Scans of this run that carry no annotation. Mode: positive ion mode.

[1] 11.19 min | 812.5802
-----
135.101[5]
150.129[100]
151.130[17]
184.072[6]
226.954[15]
336.926[5]
472.898[10]
495.573[4]
750.512[5]
751.537[4]
810.596[5]
-----

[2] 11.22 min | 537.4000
-----
123.042[25]
129.989[100]
130.006[25]
135.004[29]
158.966[57]
197.974[30]
226.953[49]
265.963[32]
267.961[27]
282.319[24]
321.201[25]
323.899[22]
330.882[61]
333.242[26]
338.919[22]
387.240[21]
398.879[24]
494.526[44]
507.867[29]
535.323[30]
535.493[29]
537.394[96]
-----

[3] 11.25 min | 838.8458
-----
135.008[12]
146.981[12]
158.965[11]
173.079[86]
173.203[12]
174.081[12]
175.033[11]
175.088[11]
175.124[27]
178.163[18]
208.001[11]
226.956[53]
268.962[14]
294.940[33]
320.962[11]
326.904[11]
362.928[61]
430.918[100]
432.912[14]
498.900[32]
685.447[30]
686.449[20]
-----

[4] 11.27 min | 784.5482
-----
107.075[15]
118.123[9]
122.097[100]
123.095[12]
124.089[22]
125.090[5]
183.090[15]
184.074[17]
251.165[5]
270.982[5]
310.926[8]
379.916[6]
446.895[8]
534.859[8]
607.393[16]
608.401[9]
663.398[5]
663.459[13]
664.453[7]
685.435[6]
686.443[5]
782.578[5]
-----

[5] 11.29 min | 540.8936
-----
129.988[20]
135.003[35]
137.131[19]
197.978[21]
200.954[100]
226.952[48]
242.945[17]
244.175[20]
254.286[42]
268.943[19]
268.966[18]
274.147[18]
281.288[18]
282.321[36]
283.301[29]
283.328[18]
297.064[20]
398.891[22]
494.518[23]
494.546[18]
495.525[19]
539.367[21]
-----

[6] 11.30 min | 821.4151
-----
156.143[19]
158.096[19]
158.966[24]
161.109[51]
183.091[19]
226.950[40]
267.965[20]
337.931[20]
352.897[33]
366.906[18]
400.204[21]
420.881[21]
421.882[19]
437.180[18]
502.865[19]
619.066[19]
619.524[31]
624.883[21]
685.438[100]
686.452[40]
687.438[27]
817.630[19]
-----

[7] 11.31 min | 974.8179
-----
226.955[20]
265.280[22]
282.013[18]
282.324[22]
311.156[27]
336.922[20]
360.851[21]
362.932[43]
430.921[100]
432.933[19]
460.926[20]
498.911[40]
499.920[32]
566.892[28]
572.361[20]
628.613[18]
632.633[29]
634.868[33]
646.636[26]
647.922[18]
702.865[40]
769.007[18]
-----

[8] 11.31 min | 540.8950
-----
109.059[21]
129.990[16]
130.160[18]
135.003[22]
145.064[17]
175.036[14]
197.978[28]
200.953[100]
202.957[16]
202.994[14]
213.147[15]
243.954[21]
254.298[14]
265.965[14]
270.970[16]
298.920[16]
300.280[14]
364.850[16]
367.192[17]
522.537[17]
537.609[18]
538.600[24]
-----

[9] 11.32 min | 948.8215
-----
158.973[27]
226.954[100]
242.927[31]
260.948[27]
265.988[32]
294.938[27]
354.906[28]
362.910[27]
378.912[28]
430.909[46]
469.925[32]
620.607[28]
673.884[27]
723.572[27]
741.872[27]
744.854[39]
747.879[28]
809.863[48]
809.902[29]
839.247[31]
841.740[30]
895.717[28]
-----

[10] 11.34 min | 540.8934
-----
129.989[16]
135.007[40]
136.008[16]
158.967[16]
162.012[14]
200.953[100]
202.985[19]
226.954[27]
268.940[18]
270.977[19]
276.046[17]
276.932[14]
284.309[21]
304.308[14]
322.876[15]
338.004[17]
339.176[18]
492.548[17]
523.534[17]
538.388[14]
538.630[18]
539.286[27]
-----

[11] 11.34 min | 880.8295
-----
184.167[20]
200.956[33]
217.106[100]
226.950[53]
268.966[22]
273.196[25]
286.903[23]
336.925[32]
336.962[25]
401.939[57]
404.917[32]
430.917[25]
431.911[21]
469.924[23]
472.896[45]
474.942[26]
503.884[20]
540.898[33]
655.620[27]
809.593[21]
810.577[22]
810.616[44]
-----

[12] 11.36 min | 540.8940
-----
111.120[22]
129.989[38]
135.004[45]
147.072[24]
158.964[27]
200.952[100]
202.988[27]
220.902[23]
226.950[21]
239.237[21]
240.093[20]
266.289[22]
268.128[25]
270.980[26]
284.296[28]
285.300[37]
439.213[20]
478.440[21]
502.799[21]
504.518[21]
522.534[39]
522.803[20]
-----

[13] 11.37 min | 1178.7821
-----
158.963[28]
198.965[23]
226.954[100]
270.977[20]
431.936[25]
526.911[20]
540.895[20]
560.496[22]
566.902[40]
685.444[21]
686.437[23]
687.422[20]
692.818[28]
770.865[34]
906.537[20]
906.792[21]
907.813[23]
910.550[24]
974.832[35]
1068.233[21]
1069.860[23]
1082.356[22]
-----

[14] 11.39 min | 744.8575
-----
93.071[22]
129.988[37]
158.966[24]
164.009[30]
179.178[22]
184.078[34]
197.972[20]
200.955[78]
226.953[92]
237.964[23]
265.972[29]
266.968[24]
270.991[38]
311.941[23]
336.929[100]
338.982[23]
362.929[44]
407.198[21]
441.238[24]
472.909[46]
606.578[24]
702.422[20]
-----

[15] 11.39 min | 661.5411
-----
123.047[11]
137.007[10]
150.129[15]
152.067[10]
197.080[10]
200.957[9]
212.976[11]
216.928[15]
226.952[28]
254.294[11]
268.956[9]
298.930[14]
301.147[10]
301.216[10]
321.247[10]
354.906[12]
442.866[10]
495.267[11]
515.810[13]
625.102[14]
659.345[12]
661.544[100]
-----

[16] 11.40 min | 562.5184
-----
119.092[12]
136.005[11]
158.963[10]
171.134[10]
216.926[8]
226.950[29]
232.931[7]
290.010[9]
294.940[8]
345.158[8]
357.160[11]
362.929[10]
392.971[10]
407.234[8]
484.440[9]
495.236[8]
520.580[8]
539.660[13]
560.359[9]
560.491[8]
560.525[10]
562.521[100]
-----

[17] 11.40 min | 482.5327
-----
139.079[18]
151.131[12]
181.090[11]
200.954[10]
230.936[11]
254.286[28]
258.276[9]
268.287[14]
282.320[14]
286.315[24]
349.182[16]
363.931[14]
372.166[13]
373.212[13]
397.164[9]
414.329[8]
438.487[10]
464.522[9]
465.521[10]
480.279[11]
480.555[13]
482.532[100]
-----

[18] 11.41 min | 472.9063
-----
120.969[19]
129.987[37]
134.018[36]
135.012[69]
137.066[17]
176.096[4]
197.978[33]
200.952[100]
215.092[42]
227.955[40]
266.962[39]
317.140[19]
370.215[31]
373.035[21]
399.150[23]
405.260[27]
421.865[22]
429.181[25]
471.349[9]
-----

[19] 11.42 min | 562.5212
-----
158.964[26]
161.968[21]
216.917[13]
217.933[15]
226.953[50]
242.928[19]
249.151[19]
270.312[21]
282.337[14]
310.919[15]
357.140[16]
404.924[18]
493.316[15]
497.351[15]
525.341[16]
544.512[14]
559.413[17]
559.513[17]
560.388[19]
560.439[14]
560.524[21]
562.522[100]
-----

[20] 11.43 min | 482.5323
-----
158.966[15]
173.979[15]
174.943[16]
193.091[19]
212.233[11]
226.255[12]
229.270[13]
232.922[17]
254.288[33]
259.285[15]
273.087[12]
286.305[15]
294.135[13]
310.347[13]
394.456[12]
416.142[12]
426.477[12]
439.350[12]
464.529[35]
466.527[12]
480.397[11]
482.534[100]
-----

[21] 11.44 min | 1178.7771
-----
158.971[63]
203.008[44]
226.953[77]
268.969[53]
362.941[72]
382.305[38]
421.882[48]
430.923[89]
498.959[34]
513.882[37]
531.568[37]
597.183[41]
634.883[100]
665.512[38]
702.876[62]
719.861[55]
770.853[49]
772.837[41]
838.855[52]
877.890[46]
906.826[76]
1042.656[39]
-----

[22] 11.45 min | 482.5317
-----
158.967[18]
164.935[20]
197.086[19]
205.157[16]
254.290[13]
255.292[18]
258.278[24]
259.289[16]
262.900[16]
268.300[15]
282.317[15]
286.304[13]
324.369[14]
326.901[17]
338.956[15]
381.434[15]
414.277[17]
436.502[14]
438.473[12]
466.545[15]
480.249[12]
482.533[100]
-----

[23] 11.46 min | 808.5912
-----
103.006[12]
130.160[12]
132.989[13]
147.092[12]
150.128[100]
184.072[14]
200.957[12]
226.952[40]
265.964[24]
310.944[11]
401.939[22]
404.916[14]
430.924[22]
472.901[13]
559.827[13]
627.553[12]
739.564[12]
744.525[15]
749.513[17]
750.524[20]
751.552[12]
808.580[36]
-----

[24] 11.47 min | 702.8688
-----
135.004[5]
158.967[4]
184.077[8]
200.946[4]
226.954[100]
240.139[4]
294.941[7]
325.280[4]
337.269[4]
338.284[4]
339.289[15]
339.323[4]
362.929[35]
363.940[4]
364.934[4]
404.916[4]
430.916[9]
567.766[5]
699.566[4]
-----

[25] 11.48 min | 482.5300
-----
177.087[11]
200.952[11]
226.258[9]
226.959[11]
227.256[13]
230.245[11]
231.249[9]
238.898[10]
254.287[23]
255.276[16]
258.281[19]
282.317[10]
309.149[11]
312.261[10]
371.169[9]
420.856[8]
438.464[10]
441.359[10]
464.518[37]
465.530[8]
480.567[7]
482.533[100]
-----

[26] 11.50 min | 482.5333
-----
98.107[7]
116.053[11]
135.000[6]
158.966[7]
162.940[8]
187.011[6]
223.096[9]
226.257[8]
230.251[8]
254.286[14]
259.298[6]
282.317[10]
286.314[7]
312.096[10]
345.018[7]
393.200[9]
422.479[8]
437.504[6]
448.276[9]
464.519[8]
477.396[7]
482.534[100]
-----

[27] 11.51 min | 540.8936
-----
129.991[12]
132.986[11]
135.003[21]
150.128[13]
152.974[10]
158.966[34]
195.046[13]
200.952[100]
202.991[12]
226.953[17]
254.275[14]
255.286[12]
282.310[26]
283.314[11]
304.846[13]
310.937[13]
336.930[11]
337.927[12]
338.381[13]
345.214[11]
537.628[10]
538.620[12]
-----

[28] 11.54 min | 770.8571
-----
150.972[7]
158.965[19]
164.009[18]
184.074[15]
226.952[100]
243.945[6]
294.943[18]
318.176[6]
342.177[6]
362.928[76]
430.919[40]
431.915[11]
498.908[16]
508.329[6]
630.493[6]
647.557[7]
647.882[7]
707.420[7]
707.492[6]
725.515[7]
727.485[7]
768.627[7]
-----

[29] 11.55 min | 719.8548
-----
123.042[25]
135.109[24]
158.966[30]
200.953[39]
226.953[100]
227.958[23]
242.928[33]
268.953[26]
271.970[26]
294.946[26]
362.929[38]
363.916[26]
378.815[31]
379.917[41]
398.866[24]
428.917[29]
447.923[26]
482.314[26]
603.571[26]
631.873[27]
648.566[34]
717.529[34]
-----

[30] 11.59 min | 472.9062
-----
129.995[29]
130.983[17]
132.991[39]
135.004[54]
137.066[24]
151.971[19]
158.966[15]
164.078[18]
200.953[100]
203.065[16]
215.104[25]
226.952[17]
233.083[21]
265.962[14]
267.122[11]
308.160[16]
385.214[26]
407.274[16]
429.202[16]
429.292[12]
470.404[22]
471.328[14]
-----

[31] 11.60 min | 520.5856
-----
144.930[16]
158.969[15]
200.953[10]
226.952[23]
251.118[13]
270.315[10]
282.320[15]
283.314[12]
322.872[12]
382.298[10]
382.897[11]
383.158[11]
455.303[10]
455.345[11]
457.411[10]
478.336[11]
505.251[11]
505.587[13]
517.375[11]
518.335[11]
518.385[13]
520.579[100]
-----

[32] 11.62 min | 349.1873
-----
58.434[2]
111.036[18]
213.016[13]
321.561[16]
349.186[100]
-----

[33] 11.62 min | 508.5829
-----
96.922[11]
124.086[9]
167.007[6]
200.954[8]
219.142[8]
226.962[8]
230.934[8]
236.986[8]
243.938[7]
251.162[8]
254.282[8]
265.962[7]
270.319[8]
297.274[7]
340.893[8]
362.918[10]
371.159[14]
423.146[7]
441.354[6]
505.471[6]
506.572[13]
508.584[100]
-----

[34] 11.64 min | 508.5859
-----
111.118[10]
135.004[13]
158.962[16]
162.943[8]
193.000[8]
200.946[8]
226.953[9]
230.934[11]
235.157[9]
237.992[7]
251.128[8]
254.302[9]
256.295[9]
262.149[9]
270.310[17]
305.987[10]
371.168[8]
438.246[8]
450.508[11]
505.381[10]
506.567[9]
508.586[100]
-----

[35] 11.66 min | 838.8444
-----
158.965[24]
184.078[9]
226.951[75]
280.131[11]
294.943[30]
362.928[79]
363.938[11]
364.936[14]
369.208[10]
430.919[100]
431.920[22]
432.923[14]
434.895[12]
498.905[33]
498.977[18]
500.907[10]
566.892[22]
702.331[12]
770.516[14]
791.818[11]
828.140[11]
835.677[10]
-----

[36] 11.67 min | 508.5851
-----
135.007[9]
140.961[6]
226.950[8]
240.942[6]
242.281[8]
255.284[8]
256.297[6]
270.309[7]
271.318[6]
307.144[5]
371.161[6]
375.106[7]
389.790[8]
393.279[6]
447.287[7]
449.246[8]
492.552[6]
505.283[6]
505.336[6]
506.308[9]
506.339[9]
508.588[100]
-----

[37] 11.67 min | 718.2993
-----
158.965[25]
183.083[33]
226.952[51]
227.955[23]
239.961[24]
242.926[23]
242.949[22]
243.957[21]
265.962[24]
310.920[24]
312.957[24]
336.856[21]
361.967[24]
375.946[21]
378.910[29]
380.902[25]
420.881[25]
446.913[25]
468.873[22]
647.564[100]
648.569[44]
716.554[27]
-----

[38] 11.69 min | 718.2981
-----
136.005[13]
158.963[14]
183.086[19]
184.081[21]
200.958[15]
226.954[100]
238.950[14]
242.923[20]
243.944[30]
309.990[14]
310.930[13]
311.934[16]
330.245[13]
362.933[35]
378.920[19]
398.877[15]
406.957[15]
469.920[14]
624.868[13]
647.567[34]
648.570[39]
649.576[22]
-----

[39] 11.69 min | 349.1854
-----
230.061[18]
240.062[14]
267.060[18]
291.129[14]
347.154[18]
349.188[100]
-----

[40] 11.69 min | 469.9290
-----
74.996[4]
129.988[100]
132.968[30]
158.967[73]
193.077[34]
197.973[37]
200.953[68]
221.976[41]
226.261[34]
226.951[38]
254.287[32]
272.128[24]
282.317[22]
312.887[36]
437.508[26]
-----

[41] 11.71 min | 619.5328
-----
130.156[14]
135.000[16]
176.067[14]
198.970[13]
200.952[14]
201.000[16]
226.952[17]
243.951[12]
279.236[15]
291.173[13]
293.143[14]
294.023[12]
320.865[14]
352.899[14]
362.926[15]
369.962[14]
404.912[13]
461.438[12]
477.348[14]
615.516[14]
617.450[11]
619.530[100]
-----

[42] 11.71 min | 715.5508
-----
158.961[15]
191.036[11]
195.071[15]
226.952[19]
242.936[12]
270.982[14]
307.960[16]
310.919[12]
336.933[11]
365.935[11]
372.962[12]
375.948[11]
447.906[14]
511.183[14]
541.914[12]
583.874[13]
635.590[11]
645.524[14]
647.565[100]
648.567[35]
650.579[11]
713.434[17]
-----

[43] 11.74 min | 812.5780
-----
146.983[9]
150.128[100]
151.130[12]
158.962[8]
197.978[7]
200.959[10]
226.952[14]
227.955[7]
265.962[12]
333.959[6]
336.924[18]
362.932[7]
401.929[6]
404.917[12]
430.916[11]
472.899[12]
505.413[6]
605.529[6]
619.502[6]
636.785[7]
809.592[9]
810.593[12]
-----

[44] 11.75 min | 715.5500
-----
158.968[12]
183.093[13]
197.975[11]
200.958[11]
226.955[41]
294.941[19]
304.978[10]
308.960[11]
330.903[13]
362.931[11]
375.933[18]
406.949[10]
462.859[11]
466.875[10]
490.848[11]
645.551[17]
645.599[11]
646.558[13]
647.561[100]
648.570[43]
649.571[23]
711.417[11]
-----

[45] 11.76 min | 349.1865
-----
160.107[2]
194.091[18]
213.008[8]
218.045[21]
267.043[20]
291.163[22]
329.139[10]
347.202[20]
349.185[100]
-----

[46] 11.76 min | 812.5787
-----
106.062[6]
135.103[8]
150.128[100]
151.133[12]
158.961[6]
184.075[20]
200.954[7]
226.953[13]
265.968[23]
270.005[6]
270.977[9]
333.971[6]
336.931[9]
337.953[6]
362.933[10]
401.945[10]
404.925[10]
474.969[8]
627.540[8]
791.253[8]
809.587[8]
809.642[6]
-----

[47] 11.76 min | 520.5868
-----
129.990[14]
134.998[13]
136.110[22]
140.958[17]
158.966[25]
197.074[13]
226.953[18]
230.928[14]
243.945[14]
254.282[16]
261.106[13]
271.321[13]
279.163[14]
299.922[13]
336.927[17]
403.291[12]
407.202[21]
459.256[18]
478.345[14]
517.391[13]
518.573[23]
520.580[100]
-----

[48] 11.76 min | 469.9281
-----
123.044[29]
129.990[100]
131.992[32]
137.056[34]
150.127[28]
158.965[61]
174.959[41]
197.977[30]
200.953[36]
226.255[14]
254.282[23]
277.148[27]
301.178[17]
331.881[22]
399.185[26]
402.337[21]
420.848[32]
423.252[34]
427.324[22]
431.431[33]
435.064[32]
467.318[28]
-----

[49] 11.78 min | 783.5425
-----
137.131[21]
150.132[23]
158.966[39]
159.061[20]
183.094[37]
184.074[76]
200.953[41]
216.926[21]
226.953[37]
265.967[36]
294.945[21]
368.891[22]
375.933[20]
404.918[21]
420.881[22]
430.910[25]
582.913[20]
610.952[29]
619.507[23]
639.580[23]
647.562[100]
648.566[53]
-----

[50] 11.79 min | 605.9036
-----
129.988[43]
130.972[20]
132.986[18]
135.053[18]
143.045[18]
155.145[14]
158.965[30]
197.972[28]
200.952[100]
221.971[16]
226.951[95]
231.070[15]
257.079[14]
265.966[53]
266.982[20]
336.927[19]
347.351[14]
365.158[19]
368.910[21]
379.920[19]
437.180[18]
522.526[12]
-----

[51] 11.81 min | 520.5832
-----
121.998[20]
129.985[19]
130.160[21]
136.121[23]
137.061[19]
183.024[17]
198.962[17]
226.954[17]
230.922[13]
247.085[19]
249.937[16]
275.124[15]
317.903[16]
332.233[15]
385.182[11]
482.546[26]
505.345[12]
518.344[17]
518.389[16]
518.575[14]
518.845[14]
520.586[100]
-----

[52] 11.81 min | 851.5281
-----
124.115[13]
158.965[57]
184.075[28]
189.140[15]
226.955[100]
227.965[15]
265.138[13]
401.942[17]
430.917[14]
445.970[13]
446.890[14]
466.875[11]
472.924[21]
514.902[24]
530.967[11]
582.876[13]
582.884[13]
645.543[11]
647.572[14]
648.556[13]
714.803[11]
848.645[11]
-----

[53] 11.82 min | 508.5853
-----
107.962[2]
129.990[2]
162.945[3]
179.066[3]
222.909[3]
242.281[2]
251.134[2]
252.868[3]
256.301[5]
270.312[3]
271.324[2]
302.229[2]
302.322[2]
309.899[2]
334.173[3]
337.931[2]
371.160[5]
372.120[2]
396.173[2]
441.301[2]
506.599[2]
508.583[100]
-----

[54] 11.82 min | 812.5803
-----
134.096[7]
135.104[14]
150.129[100]
151.132[13]
152.128[8]
158.962[10]
184.075[23]
200.954[14]
226.956[25]
265.964[15]
270.979[10]
336.929[26]
337.935[7]
338.963[7]
362.929[8]
401.944[10]
404.918[12]
472.863[7]
472.900[15]
540.890[9]
626.518[8]
647.551[7]
-----

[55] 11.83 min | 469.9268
-----
128.955[29]
129.988[100]
158.978[13]
197.972[57]
199.001[26]
200.955[61]
226.950[26]
245.074[29]
255.292[17]
265.972[66]
270.279[11]
289.156[25]
305.893[27]
312.870[22]
317.208[24]
323.094[22]
370.881[15]
405.244[15]
423.330[27]
425.322[27]
429.292[35]
468.252[21]
-----

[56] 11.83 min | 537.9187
-----
129.990[57]
135.002[20]
140.954[22]
158.964[21]
197.977[36]
200.954[100]
226.953[67]
232.904[24]
240.269[34]
254.285[26]
265.965[38]
268.304[21]
282.319[49]
361.229[24]
385.214[19]
412.290[22]
434.906[20]
445.895[19]
492.555[22]
497.280[20]
535.329[22]
535.581[20]
-----

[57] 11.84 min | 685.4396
-----
136.114[16]
162.945[15]
200.956[15]
203.144[13]
208.943[13]
226.957[30]
265.964[27]
270.982[16]
276.863[15]
294.948[16]
307.273[16]
312.040[18]
325.165[21]
362.921[14]
363.301[16]
363.927[16]
481.287[17]
619.526[100]
620.535[13]
621.549[14]
621.644[19]
685.441[92]
-----

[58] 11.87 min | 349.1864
-----
170.105[13]
262.168[6]
290.145[22]
347.249[18]
347.368[21]
349.185[100]
-----

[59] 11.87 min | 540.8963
-----
129.990[23]
134.999[21]
158.965[14]
162.047[17]
200.954[100]
201.004[15]
202.988[17]
226.955[20]
254.289[14]
268.141[16]
270.289[14]
270.983[18]
282.314[30]
310.179[18]
335.189[15]
336.918[15]
368.895[15]
420.865[13]
493.577[14]
516.316[14]
531.875[15]
538.560[16]
-----

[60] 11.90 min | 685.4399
-----
138.051[20]
150.127[18]
158.963[18]
220.062[18]
226.958[27]
236.202[24]
271.114[17]
276.929[17]
310.951[18]
311.267[16]
313.292[29]
345.987[20]
363.297[17]
478.998[22]
530.990[18]
546.790[19]
615.503[25]
619.537[44]
620.546[41]
621.034[18]
683.426[27]
685.440[100]
-----

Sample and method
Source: Homo sapiens
Acquired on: maXis
This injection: material: sputum; method: Bruker maXis qTOF, positive mode, LC-MS/MS; clinical group: cystic fibrosis; extract: ethyl acetate then methanol
Study: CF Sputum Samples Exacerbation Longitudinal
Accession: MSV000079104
